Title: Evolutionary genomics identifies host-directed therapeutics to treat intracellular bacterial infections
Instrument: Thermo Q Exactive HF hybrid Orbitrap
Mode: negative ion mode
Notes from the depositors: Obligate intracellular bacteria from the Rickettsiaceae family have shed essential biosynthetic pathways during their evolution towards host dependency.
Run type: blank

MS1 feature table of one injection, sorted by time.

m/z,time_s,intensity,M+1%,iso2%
181.838,420,4.9e4,-,-
220.853,420,4.9e4,-,-
169.834,420,5.7e5,-,-
235.926,420,4.0e5,-,-
357.881,420,2.8e5,16,-
253.827,420,2.7e5,-,-
319.827,420,2.4e5,-,-
192.900,420,1.4e5,-,-
318.830,420,1.4e5,-,-
269.845,420,1.4e5,-,-
193.816,420,1.0e5,-,-
116.906,420,9.1e4,-,-
266.851,420,7.9e4,-,-
263.856,420,6.1e4,-,-
179.841,420,6.0e4,-,-
321.768,420,4.8e4,-,-
380.810,420,4.7e4,-,-
328.830,420,4.6e4,-,-
215.877,421,3.9e5,-,-
275.880,421,2.2e5,-,-
255.927,421,1.0e5,-,-
182.871,421,8.8e4,-,-
173.829,421,7.8e4,-,-
147.927,421,5.4e4,-,-
311.834,421,4.8e4,-,-
313.838,421,9.0e4,-,-
140.986,421,7.1e4,-,-
325.862,422,4.7e5,15,-
321.904,422,1.8e5,-,-
279.857,422,1.2e5,-,-
362.780,422,7.5e4,-,-
301.805,422,5.6e4,-,-
385.874,422,5.4e4,-,-
361.875,422,4.7e4,-,-
277.828,422,4.6e4,-,-
249.055,422,1.6e5,-,-
323.901,422,7.5e4,-,-
229.874,422,1.4e5,-,-
148.919,422,8.0e4,-,-
378.811,422,7.0e4,-,-
90.934,422,6.3e4,-,-
327.859,423,2.2e5,-,-
388.842,423,1.7e5,-,-
178.903,423,9.0e4,-,-
218.853,423,7.2e4,-,-
282.841,423,5.9e4,-,-
268.848,423,5.3e4,-,-
297.823,423,5.3e4,-,-
136.895,423,7.6e4,-,-
231.871,423,6.8e4,-,-
390.838,423,5.5e4,-,-
224.909,423,5.3e4,-,-
338.859,424,9.0e4,-,-
271.921,424,6.9e4,-,-
372.808,424,1.2e5,-,-
281.854,424,4.9e4,-,-
220.988,425,2.2e5,-,-
91.007,425,6.2e4,-,-
90.987,425,1.8e5,-,-
268.088,426,1.3e5,-,-
331.933,426,9.4e4,-,-
176.998,426,9.3e4,-,-
142.929,426,1.0e5,-,-
142.982,427,9.9e4,-,-
112.963,427,8.1e4,-,-
100.953,427,5.5e4,-,-
91.000,428,8.8e4,-,-
91.020,428,1.9e5,-,-
91.006,428,1.6e5,-,-
233.930,428,1.4e5,-,-
330.000,429,5.0e4,-,-
248.922,429,4.8e4,-,-
273.891,429,3.5e5,-,-
90.987,429,1.8e5,-,-
340.029,429,1.5e5,-,-
239.098,429,1.2e5,-,-
223.077,429,1.2e5,-,-
195.082,429,5.6e4,-,-
308.091,429,4.8e4,-,-
221.060,430,1.1e5,-,-
179.087,430,1.0e5,-,-
285.000,430,4.8e4,-,-
91.019,430,2.1e5,-,-
209.004,430,6.5e4,-,-
122.976,430,4.9e4,-,-
232.932,431,4.3e5,19,-
223.103,431,2.3e5,13,-
229.937,431,2.1e5,-,-
252.994,431,1.9e5,-,-
323.027,431,1.4e5,19,25
341.836,431,9.7e4,-,-
267.010,431,9.0e4,-,-
206.906,431,7.7e4,-,-
194.989,431,7.2e4,-,-
216.877,431,7.2e4,-,-
188.942,431,7.0e4,-,-
315.938,431,5.3e4,-,-
312.999,431,5.1e4,-,-
339.838,431,2.4e5,-,-
128.878,431,1.6e5,-,-
